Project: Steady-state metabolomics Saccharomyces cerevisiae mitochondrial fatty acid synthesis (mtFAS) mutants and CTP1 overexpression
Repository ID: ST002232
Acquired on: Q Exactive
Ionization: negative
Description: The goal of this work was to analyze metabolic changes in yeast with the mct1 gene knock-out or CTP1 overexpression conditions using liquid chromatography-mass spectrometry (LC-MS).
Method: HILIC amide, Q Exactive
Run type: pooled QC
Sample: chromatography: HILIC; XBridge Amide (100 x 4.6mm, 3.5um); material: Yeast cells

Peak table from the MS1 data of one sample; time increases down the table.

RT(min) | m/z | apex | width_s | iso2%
1.43 | 210.042 | 9.5e5 | 7 | -
1.44 | 82.030 | 6.0e6 | 2 | -
1.44 | 134.073 | 5.0e6 | 45 | -
1.44 | 81.046 | 4.8e6 | 27 | -
1.44 | 187.074 | 4.1e6 | 29 | -
1.44 | 132.061 | 3.2e6 | 41 | -
1.44 | 176.094 | 3.0e6 | 2 | -
1.44 | 149.083 | 2.7e6 | 8 | -
1.44 | 134.040 | 1.6e6 | 6 | -
1.44 | 321.210 | 1.4e6 | 5 | -
1.44 | 216.053 | 1.3e6 | 8 | -
1.44 | 137.060 | 1.2e6 | 27 | -
1.44 | 125.055 | 1.2e6 | 31 | -
1.44 | 137.072 | 1.1e6 | 21 | -
1.44 | 122.040 | 1.0e6 | 20 | -
1.44 | 120.033 | 9.5e5 | 5 | -
1.44 | 120.061 | 1.9e6 | 14 | -
1.44 | 271.131 | 1.3e6 | 13 | -
1.44 | 123.040 | 1.0e6 | 22 | -
1.45 | 307.195 | 4.9e6 | 5 | -
1.46 | 158.047 | 6.9e6 | 45 | -
1.46 | 146.056 | 3.4e6 | 39 | -
1.46 | 183.031 | 1.4e6 | 18 | -
1.46 | 279.163 | 4.2e6 | 5 | -
1.46 | 123.032 | 1.4e6 | 25 | -
1.46 | 148.016 | 1.1e6 | 16 | -
1.47 | 253.121 | 3.4e6 | 4 | -
1.47 | 337.205 | 3.1e6 | 4 | -
1.47 | 351.221 | 2.4e6 | 5 | -
1.47 | 323.137 | 2.0e6 | 2 | -
1.47 | 307.142 | 1.8e6 | 6 | -
1.47 | 335.137 | 1.7e6 | 4 | -
1.47 | 309.174 | 5.9e6 | 5 | -
1.47 | 395.247 | 2.3e6 | 4 | -
1.47 | 367.216 | 2.0e6 | 4 | -
1.47 | 353.215 | 1.9e6 | 4 | -
1.47 | 323.190 | 1.9e6 | 5 | -
1.47 | 439.273 | 1.7e6 | 4 | -
1.47 | 669.296 | 1.1e6 | 5 | -
1.48 | 82.041 | 6.8e6 | 3 | -
